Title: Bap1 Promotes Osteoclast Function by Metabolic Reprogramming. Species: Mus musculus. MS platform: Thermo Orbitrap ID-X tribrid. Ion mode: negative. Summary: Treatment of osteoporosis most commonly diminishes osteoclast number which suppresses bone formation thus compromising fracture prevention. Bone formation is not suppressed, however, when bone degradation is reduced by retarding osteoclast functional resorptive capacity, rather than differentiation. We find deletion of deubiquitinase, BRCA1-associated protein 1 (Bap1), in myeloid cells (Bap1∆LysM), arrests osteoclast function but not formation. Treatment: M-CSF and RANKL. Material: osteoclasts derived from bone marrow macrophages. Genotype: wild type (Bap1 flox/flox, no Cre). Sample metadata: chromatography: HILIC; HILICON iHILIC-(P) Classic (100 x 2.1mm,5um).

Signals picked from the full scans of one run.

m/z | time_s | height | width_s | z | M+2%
485.273 | 75 | 2.7e4 | 18 | - | -
482.263 | 75 | 2.6e4 | 20 | - | -
159.085 | 75 | 2.6e4 | 10 | - | -
321.135 | 75 | 2.5e4 | 7 | - | -
227.104 | 75 | 2.3e4 | 7 | - | -
109.041 | 75 | 2.3e4 | 8 | - | -
277.123 | 75 | 2.3e4 | 8 | - | -
148.906 | 75 | 2.1e4 | 7 | - | -
391.166 | 75 | 2.0e4 | 13 | - | -
148.040 | 75 | 1.6e4 | 20 | - | -
441.179 | 75 | 1.3e4 | 10 | - | -
346.162 | 77 | 5.7e4 | 5 | - | -
144.067 | 77 | 4.8e4 | 10 | - | -
245.114 | 77 | 4.6e4 | 8 | - | -
106.041 | 77 | 4.5e4 | 8 | - | -
409.155 | 77 | 3.9e4 | 5 | - | -
346.144 | 77 | 3.6e4 | 7 | - | -
69.009 | 77 | 3.2e4 | 8 | - | -
382.669 | 77 | 3.0e4 | 7 | - | -
74.025 | 77 | 3.0e4 | 86 | - | -
286.141 | 77 | 2.6e4 | 17 | - | -
68.014 | 77 | 2.6e4 | 22 | - | -
229.145 | 77 | 2.6e4 | 8 | - | -
486.257 | 77 | 2.6e4 | 13 | - | -
169.062 | 77 | 2.5e4 | 10 | - | -
81.046 | 77 | 2.4e4 | 10 | - | -
277.086 | 77 | 2.3e4 | 7 | - | -
527.284 | 77 | 2.2e4 | 17 | - | -
418.712 | 77 | 2.1e4 | 10 | - | -
320.670 | 77 | 1.5e4 | 12 | - | -
468.247 | 77 | 1.4e4 | 13 | - | -
417.199 | 77 | 1.4e4 | 8 | - | -
358.669 | 77 | 1.4e4 | 10 | - | -
620.341 | 77 | 1.2e4 | 8 | - | -
444.210 | 79 | 5.2e4 | 8 | - | -
604.326 | 79 | 4.8e4 | 7 | - | -
100.023 | 79 | 4.8e4 | 7 | - | -
226.552 | 79 | 3.7e4 | 8 | - | -
237.135 | 79 | 3.3e4 | 7 | - | -
491.226 | 79 | 2.5e4 | 8 | - | -
399.188 | 79 | 2.4e4 | 8 | - | -
369.178 | 79 | 2.1e4 | 15 | - | -
97.041 | 79 | 2.0e4 | 17 | - | -
324.193 | 79 | 1.7e4 | 8 | - | -
95.025 | 79 | 1.7e4 | 28 | - | -
145.087 | 79 | 1.3e4 | 10 | - | -
419.161 | 79 | 1.2e4 | 7 | - | -
512.274 | 79 | 1.2e4 | 12 | - | -
494.273 | 79 | 8.9e3 | 15 | - | -
96.009 | 79 | 8.2e3 | 22 | - | -
137.036 | 80 | 5.1e4 | 8 | - | -
407.205 | 80 | 4.9e4 | 7 | - | -
103.040 | 80 | 4.9e4 | 10 | - | -
409.236 | 80 | 4.8e4 | 5 | - | -
191.083 | 80 | 4.4e4 | 7 | - | -
157.062 | 80 | 4.2e4 | 8 | - | -
489.716 | 80 | 4.1e4 | 8 | - | -
411.225 | 80 | 3.9e4 | 8 | - | -
328.151 | 80 | 3.2e4 | 8 | - | -
557.293 | 80 | 3.2e4 | 10 | - | -
155.083 | 80 | 3.1e4 | 8 | - | -
295.076 | 80 | 3.1e4 | 7 | - | -
554.345 | 80 | 2.7e4 | 7 | - | -
437.204 | 80 | 2.5e4 | 18 | - | -
506.283 | 80 | 2.0e4 | 7 | - | -
352.151 | 80 | 1.9e4 | 13 | - | -
438.236 | 80 | 1.7e4 | 20 | - | -
286.087 | 80 | 1.6e4 | 7 | - | -
568.363 | 80 | 1.3e4 | 7 | - | -
86.025 | 80 | 9.6e3 | 24 | - | -
249.092 | 82 | 5.9e4 | 12 | - | -
162.023 | 82 | 5.5e4 | 7 | - | -
193.108 | 82 | 5.1e4 | 7 | - | -
581.251 | 82 | 5.1e4 | 8 | - | -
302.118 | 82 | 4.8e4 | 8 | - | -
347.150 | 82 | 4.7e4 | 10 | 2 | -
322.141 | 82 | 4.1e4 | 20 | - | -
98.025 | 82 | 4.0e4 | 28 | - | -
129.103 | 82 | 3.6e4 | 8 | - | -
554.308 | 82 | 3.3e4 | 7 | - | -
464.215 | 82 | 3.0e4 | 13 | - | -
343.162 | 82 | 2.7e4 | 13 | - | -
136.040 | 82 | 1.6e4 | 20 | - | -
188.106 | 82 | 1.5e4 | 8 | - | -
384.156 | 82 | 1.5e4 | 8 | - | -
117.019 | 82 | 1.3e4 | 22 | - | -
568.310 | 82 | 1.3e4 | 17 | - | -
116.072 | 82 | 1.2e4 | 22 | - | -
112.040 | 82 | 1.1e4 | 20 | - | -
289.154 | 82 | 9.5e3 | 7 | - | -
476.272 | 82 | 8.8e3 | 8 | - | -
536.238 | 82 | 7.4e3 | 8 | - | -
298.159 | 84 | 5.2e4 | 10 | 2 | -
100.004 | 84 | 3.5e4 | 10 | - | -
553.300 | 84 | 3.1e4 | 8 | - | -
82.954 | 84 | 3.0e4 | 8 | - | -
155.119 | 84 | 2.6e4 | 10 | - | -
80.965 | 84 | 2.5e4 | 15 | - | -
373.172 | 84 | 1.7e4 | 13 | - | -
403.165 | 84 | 1.5e4 | 15 | - | -
114.020 | 84 | 1.1e4 | 20 | - | -
433.174 | 84 | 9.3e3 | 10 | - | -
363.167 | 85 | 4.9e4 | 15 | - | -
112.052 | 85 | 4.8e4 | 125 | - | -
492.213 | 85 | 4.7e4 | 8 | - | -
497.273 | 85 | 4.1e4 | 10 | - | -
130.087 | 85 | 3.2e4 | 40 | - | -
426.236 | 85 | 3.1e4 | 17 | - | -
111.009 | 85 | 2.7e4 | 8 | - | -
308.125 | 85 | 2.6e4 | 8 | - | -
432.192 | 85 | 2.1e4 | 18 | - | -
498.200 | 85 | 1.9e4 | 10 | - | -
419.214 | 85 | 1.5e4 | 12 | - | -
367.198 | 85 | 1.0e4 | 8 | - | -
503.228 | 85 | 6.9e3 | 18 | - | -
392.182 | 87 | 6.0e4 | 12 | 1 | -
393.178 | 87 | 4.9e4 | 10 | - | -
217.083 | 87 | 4.4e4 | 5 | - | -
241.073 | 87 | 3.9e4 | 5 | - | -
795.437 | 87 | 3.5e4 | 8 | - | -
191.013 | 87 | 3.0e4 | 7 | - | -
460.241 | 87 | 2.8e4 | 8 | - | -
472.241 | 87 | 2.7e4 | 12 | - | -
423.200 | 87 | 2.7e4 | 5 | - | -
202.596 | 87 | 2.7e4 | 8 | - | -
290.082 | 87 | 2.3e4 | 5 | - | -
302.135 | 87 | 2.3e4 | 10 | - | -
462.202 | 87 | 1.8e4 | 15 | - | -
572.305 | 87 | 1.7e4 | 10 | - | -
368.194 | 87 | 1.6e4 | 12 | - | -
316.134 | 87 | 1.6e4 | 8 | - | -
115.051 | 87 | 1.5e4 | 27 | - | -
124.007 | 87 | 1.4e4 | 10 | - | -
263.107 | 87 | 1.3e4 | 8 | - | -
240.135 | 87 | 1.2e4 | 12 | - | -
125.899 | 87 | 7.4e3 | 12 | - | -
306.113 | 89 | 6.0e4 | 7 | - | -
452.251 | 89 | 5.9e4 | 8 | - | -
416.215 | 89 | 5.9e4 | 7 | - | -
338.136 | 89 | 5.7e4 | 7 | - | -
401.204 | 89 | 5.7e4 | 8 | 1 | -
412.220 | 89 | 5.6e4 | 13 | - | -
429.235 | 89 | 5.1e4 | 8 | - | -
276.102 | 89 | 5.1e4 | 10 | - | -
272.260 | 89 | 4.9e4 | 7 | - | -
270.146 | 89 | 4.7e4 | 7 | - | -
467.215 | 89 | 4.7e4 | 5 | - | -
255.633 | 89 | 4.6e4 | 10 | - | -
366.167 | 89 | 4.6e4 | 12 | - | -
88.040 | 89 | 4.6e4 | 40 | - | -
187.072 | 89 | 4.4e4 | 5 | - | -
338.183 | 89 | 4.4e4 | 10 | - | -
428.215 | 89 | 4.3e4 | 7 | - | -
379.162 | 89 | 4.2e4 | 7 | - | -
447.225 | 89 | 4.1e4 | 7 | - | -
357.178 | 89 | 3.9e4 | 23 | - | -
213.125 | 89 | 3.8e4 | 10 | - | -
125.001 | 89 | 3.8e4 | 5 | - | -
532.241 | 89 | 3.7e4 | 7 | - | -
372.188 | 89 | 3.5e4 | 5 | - | -
389.150 | 89 | 3.4e4 | 7 | - | -
71.014 | 89 | 3.3e4 | 10 | - | -
531.279 | 89 | 3.3e4 | 15 | - | -
446.225 | 89 | 3.3e4 | 7 | - | -
262.641 | 89 | 3.2e4 | 8 | - | -
324.167 | 89 | 3.1e4 | 7 | - | -
185.603 | 89 | 3.0e4 | 7 | - | -
499.253 | 89 | 2.9e4 | 7 | - | -
403.183 | 89 | 2.9e4 | 8 | - | -
75.009 | 89 | 2.9e4 | 10 | - | -
398.204 | 89 | 2.9e4 | 7 | - | -
155.046 | 89 | 2.8e4 | 8 | - | -
504.247 | 89 | 2.8e4 | 10 | - | -
501.268 | 89 | 2.8e4 | 17 | - | -
409.173 | 89 | 2.6e4 | 5 | - | -
347.139 | 89 | 2.6e4 | 7 | - | -
513.268 | 89 | 2.5e4 | 10 | - | -
349.151 | 89 | 2.5e4 | 12 | - | -
502.252 | 89 | 2.4e4 | 10 | - | -
543.279 | 89 | 2.3e4 | 13 | - | -
449.205 | 89 | 2.2e4 | 12 | - | -
483.258 | 89 | 2.1e4 | 10 | - | -
439.231 | 89 | 2.0e4 | 12 | - | -
487.252 | 89 | 2.0e4 | 7 | - | -
373.155 | 89 | 1.9e4 | 8 | - | -
471.257 | 89 | 1.8e4 | 17 | - | -
131.071 | 89 | 1.7e4 | 7 | - | -
122.976 | 89 | 1.7e4 | 13 | - | -
114.056 | 89 | 1.6e4 | 17 | - | -
490.251 | 89 | 1.6e4 | 10 | - | -
142.051 | 89 | 1.6e4 | 29 | - | -
596.305 | 89 | 1.5e4 | 13 | - | -
133.012 | 89 | 1.5e4 | 7 | - | -
526.289 | 89 | 1.4e4 | 7 | - | -
113.036 | 89 | 1.4e4 | 18 | - | -
200.140 | 89 | 1.1e4 | 12 | - | -
100.040 | 89 | 1.1e4 | 13 | - | -
423.189 | 89 | 1.1e4 | 15 | - | -
99.045 | 89 | 8.3e3 | 12 | - | -
235.076 | 90 | 4.8e4 | 7 | - | -
395.205 | 90 | 4.7e4 | 7 | - | -
229.135 | 90 | 3.5e4 | 5 | - | -
476.215 | 90 | 3.1e4 | 8 | - | -
870.582 | 90 | 1.1e4 | 10 | - | -
133.087 | 92 | 8.5e3 | 7 | - | -
578.258 | 92 | 7.3e3 | 7 | - | -
556.327 | 94 | 1.1e4 | 7 | - | -
321.141 | 94 | 1.1e4 | 9 | - | -
351.152 | 94 | 6.7e3 | 12 | - | -
281.099 | 95 | 2.6e4 | 17 | - | -
294.094 | 95 | 6.5e3 | 9 | - | -
337.137 | 95 | 6.5e3 | 12 | - | -
296.082 | 95 | 6.1e3 | 12 | - | -
215.838 | 95 | 6.0e3 | 9 | - | -
125.899 | 95 | 5.5e3 | 36 | - | -
307.126 | 95 | 5.2e3 | 15 | - | -
126.905 | 97 | 5.4e4 | 10 | - | -
166.051 | 97 | 4.9e4 | 10 | - | -
121.041 | 97 | 3.8e4 | 15 | - | -
187.042 | 97 | 3.5e4 | 7 | - | -
138.056 | 97 | 1.1e4 | 15 | - | -
235.954 | 97 | 3.3e3 | 12 | - | -
422.190 | 97 | 3.1e3 | 9 | - | -
575.285 | 101 | 2.7e4 | 14 | - | -
603.279 | 101 | 1.6e4 | 15 | - | -
92.034 | 101 | 7.7e3 | 20 | - | -
408.174 | 101 | 5.5e3 | 12 | - | -
304.079 | 102 | 3.6e4 | 10 | - | -
447.227 | 102 | 8.4e3 | 12 | - | -
144.066 | 102 | 6.8e3 | 22 | - | -
125.036 | 104 | 3.6e4 | 14 | - | -
178.018 | 104 | 3.3e4 | 17 | - | -
196.028 | 104 | 2.2e4 | 20 | - | -
219.045 | 104 | 1.6e4 | 17 | - | -
186.046 | 104 | 1.5e4 | 12 | - | -
489.715 | 104 | 6.7e3 | 15 | - | -
299.202 | 104 | 6.4e3 | 10 | - | -
89.028 | 104 | 6.2e3 | 10 | - | -
173.082 | 104 | 5.6e3 | 27 | - | -
517.263 | 104 | 5.2e3 | 29 | - | -
277.106 | 104 | 5.0e3 | 14 | - | -
301.104 | 104 | 4.8e3 | 9 | - | -
122.025 | 104 | 4.5e3 | 14 | - | -
89.030 | 104 | 4.3e3 | 10 | - | -
257.140 | 104 | 4.2e3 | 10 | - | -
376.191 | 104 | 4.1e3 | 27 | - | -
497.274 | 104 | 3.4e3 | 15 | - | -
160.061 | 106 | 3.1e4 | 17 | - | -
508.243 | 106 | 2.6e4 | 22 | - | -
237.099 | 106 | 9.7e3 | 19 | - | -
531.278 | 106 | 7.9e3 | 10 | - | -
490.216 | 106 | 7.1e3 | 7 | - | -
695.309 | 106 | 5.5e3 | 15 | - | -
339.186 | 106 | 5.3e3 | 10 | - | -
266.099 | 106 | 4.9e3 | 10 | - | -
143.046 | 106 | 4.7e3 | 22 | - | -
738.408 | 106 | 3.6e3 | 10 | - | -
481.214 | 106 | 3.5e3 | 19 | - | -
89.026 | 107 | 5.2e4 | 15 | - | -
89.027 | 107 | 1.7e4 | 20 | - | -
557.294 | 107 | 4.9e3 | 15 | - | -
281.114 | 109 | 4.3e4 | 19 | 1 | -
181.051 | 109 | 2.2e4 | 19 | - | -
603.280 | 109 | 1.4e4 | 8 | - | -
450.201 | 109 | 1.0e4 | 8 | - | -
74.991 | 109 | 5.6e3 | 41 | - | -
262.641 | 109 | 5.5e3 | 8 | - | -
163.061 | 109 | 5.2e3 | 24 | - | -
225.086 | 109 | 2.7e3 | 13 | - | -
129.103 | 111 | 3.0e4 | 15 | - | -
585.345 | 111 | 8.3e3 | 8 | - | -
125.900 | 111 | 5.5e3 | 29 | - | -
356.661 | 111 | 5.2e3 | 12 | - | -
139.051 | 111 | 4.4e3 | 36 | - | -
447.192 | 111 | 3.8e3 | 32 | - | -
83.025 | 112 | 4.4e4 | 32 | - | -
103.040 | 112 | 4.2e4 | 12 | - | -
473.263 | 112 | 4.1e4 | 10 | 1 | -
236.127 | 112 | 4.0e4 | 15 | - | -
569.248 | 112 | 3.9e4 | 13 | 1 | -
229.135 | 112 | 3.9e4 | 19 | 1 | -
214.114 | 112 | 2.5e4 | 17 | 2 | -
398.204 | 112 | 2.1e4 | 27 | 1 | -
152.007 | 112 | 1.9e4 | 17 | - | -
354.178 | 112 | 1.9e4 | 19 | - | -
443.251 | 112 | 1.3e4 | 25 | - | -
119.035 | 112 | 1.3e4 | 15 | - | -
498.187 | 112 | 1.0e4 | 12 | - | -
351.102 | 112 | 9.3e3 | 20 | - | -
558.186 | 112 | 9.2e3 | 8 | - | -
79.957 | 112 | 7.7e3 | 10 | - | -
277.119 | 112 | 7.2e3 | 20 | - | -
458.226 | 112 | 7.1e3 | 24 | - | -
363.134 | 112 | 6.8e3 | 27 | - | -
441.131 | 112 | 6.7e3 | 10 | - | -
469.242 | 112 | 6.4e3 | 34 | - | -
238.109 | 112 | 4.7e3 | 44 | - | -
515.248 | 112 | 4.4e3 | 12 | - | -
169.062 | 112 | 4.3e3 | 24 | - | -
521.236 | 112 | 4.2e3 | 20 | - | -
359.201 | 112 | 3.8e3 | 32 | - | -
455.251 | 112 | 3.7e3 | 34 | - | -
269.071 | 112 | 3.6e3 | 8 | - | -
539.284 | 112 | 3.3e3 | 10 | - | -
334.141 | 114 | 4.6e4 | 13 | 1 | -
116.928 | 114 | 3.7e4 | 19 | - | -
416.215 | 114 | 3.6e4 | 25 | 1 | -
217.083 | 114 | 3.3e4 | 20 | - | -
327.167 | 114 | 3.2e4 | 13 | - | -
395.205 | 114 | 2.9e4 | 15 | - | -
359.139 | 114 | 2.3e4 | 20 | - | -
260.071 | 114 | 2.2e4 | 19 | - | -
152.008 | 114 | 1.5e4 | 12 | - | -
141.103 | 114 | 1.4e4 | 17 | - | -
405.199 | 114 | 1.2e4 | 19 | - | -
181.029 | 114 | 1.2e4 | 13 | - | -
286.141 | 114 | 9.2e3 | 25 | - | -
344.182 | 114 | 8.9e3 | 13 | - | -
425.215 | 114 | 8.7e3 | 30 | - | -
249.633 | 114 | 7.4e3 | 20 | - | -
332.166 | 114 | 7.2e3 | 36 | - | -
427.151 | 114 | 7.1e3 | 8 | - | -
229.119 | 114 | 7.0e3 | 19 | - | -
89.028 | 114 | 6.5e3 | 25 | - | -
512.274 | 114 | 5.7e3 | 25 | - | -
365.147 | 114 | 5.6e3 | 29 | - | -
270.812 | 114 | 5.4e3 | 46 | - | -
363.572 | 114 | 5.3e3 | 14 | - | -
158.082 | 114 | 4.9e3 | 36 | - | -
541.264 | 114 | 4.4e3 | 29 | - | -
133.041 | 114 | 4.1e3 | 38 | - | -
152.013 | 114 | 3.4e3 | 8 | - | -
478.230 | 114 | 3.1e3 | 12 | - | -
476.217 | 116 | 4.3e4 | 12 | - | -
152.005 | 116 | 3.6e4 | 13 | - | -
569.252 | 116 | 3.6e4 | 20 | 1 | -
153.002 | 116 | 3.4e4 | 15 | - | -
260.125 | 116 | 3.0e4 | 22 | 1 | -
184.073 | 116 | 1.4e4 | 19 | - | -
578.256 | 116 | 1.1e4 | 10 | - | -
152.009 | 116 | 1.1e4 | 10 | - | -
208.062 | 116 | 1.1e4 | 17 | - | -
301.056 | 116 | 9.8e3 | 24 | - | -
392.183 | 116 | 9.4e3 | 25 | - | -
305.012 | 116 | 9.1e3 | 8 | - | -
498.189 | 116 | 8.7e3 | 12 | - | -
199.072 | 116 | 8.2e3 | 17 | - | -
140.986 | 116 | 8.1e3 | 43 | - | -
117.035 | 116 | 6.7e3 | 29 | - | -
242.625 | 116 | 6.6e3 | 24 | - | -
108.977 | 116 | 6.5e3 | 17 | - | -
79.957 | 116 | 6.5e3 | 12 | - | -
178.595 | 116 | 6.4e3 | 8 | - | -
373.192 | 116 | 6.0e3 | 36 | - | -
476.238 | 116 | 5.9e3 | 13 | - | -
425.150 | 116 | 5.8e3 | 17 | - | -
239.140 | 116 | 5.7e3 | 19 | - | -
152.010 | 116 | 5.7e3 | 14 | - | -
399.171 | 116 | 5.6e3 | 12 | - | -
161.045 | 116 | 5.4e3 | 49 | - | -
376.155 | 116 | 5.4e3 | 17 | - | -
270.110 | 116 | 4.3e3 | 15 | - | -
207.106 | 116 | 4.2e3 | 22 | - | -
430.176 | 116 | 4.1e3 | 15 | - | -
540.278 | 116 | 4.1e3 | 46 | - | -
138.031 | 116 | 3.6e3 | 19 | - | -
441.211 | 116 | 3.2e3 | 17 | - | -
125.024 | 116 | 3.0e3 | 29 | - | -
152.006 | 117 | 4.5e4 | 13 | - | -
301.152 | 117 | 3.1e4 | 39 | 1 | -
151.999 | 117 | 2.3e4 | 12 | - | -
96.977 | 117 | 2.2e4 | 10 | - | -
402.199 | 117 | 2.0e4 | 41 | - | -
152.999 | 117 | 1.5e4 | 17 | - | -
162.023 | 117 | 1.3e4 | 15 | - | -
435.189 | 117 | 1.3e4 | 17 | - | -
288.120 | 117 | 1.1e4 | 24 | - | -
539.215 | 117 | 1.1e4 | 17 | - | -
370.092 | 117 | 9.5e3 | 10 | - | -
600.301 | 117 | 8.8e3 | 8 | - | -
660.297 | 117 | 8.7e3 | 22 | - | -
679.321 | 117 | 8.5e3 | 20 | - | -
352.151 | 117 | 7.3e3 | 17 | - | -
440.215 | 117 | 6.9e3 | 48 | - | -
406.173 | 117 | 6.1e3 | 27 | - | -
443.226 | 117 | 5.8e3 | 32 | - | -
337.044 | 117 | 5.8e3 | 17 | - | -
112.999 | 117 | 5.7e3 | 20 | - | -
420.189 | 117 | 5.7e3 | 10 | - | -
257.240 | 117 | 4.9e3 | 34 | - | -
106.982 | 117 | 4.5e3 | 12 | - | -
113.024 | 117 | 3.9e3 | 90 | - | -
474.267 | 117 | 3.0e3 | 17 | - | -
476.215 | 119 | 4.0e4 | 22 | - | -
335.136 | 119 | 2.8e4 | 19 | - | -
262.087 | 119 | 1.9e4 | 37 | - | -
578.259 | 119 | 1.1e4 | 19 | - | -
486.257 | 119 | 9.3e3 | 25 | - | -
175.047 | 119 | 9.0e3 | 24 | - | -
329.147 | 119 | 8.8e3 | 27 | - | -
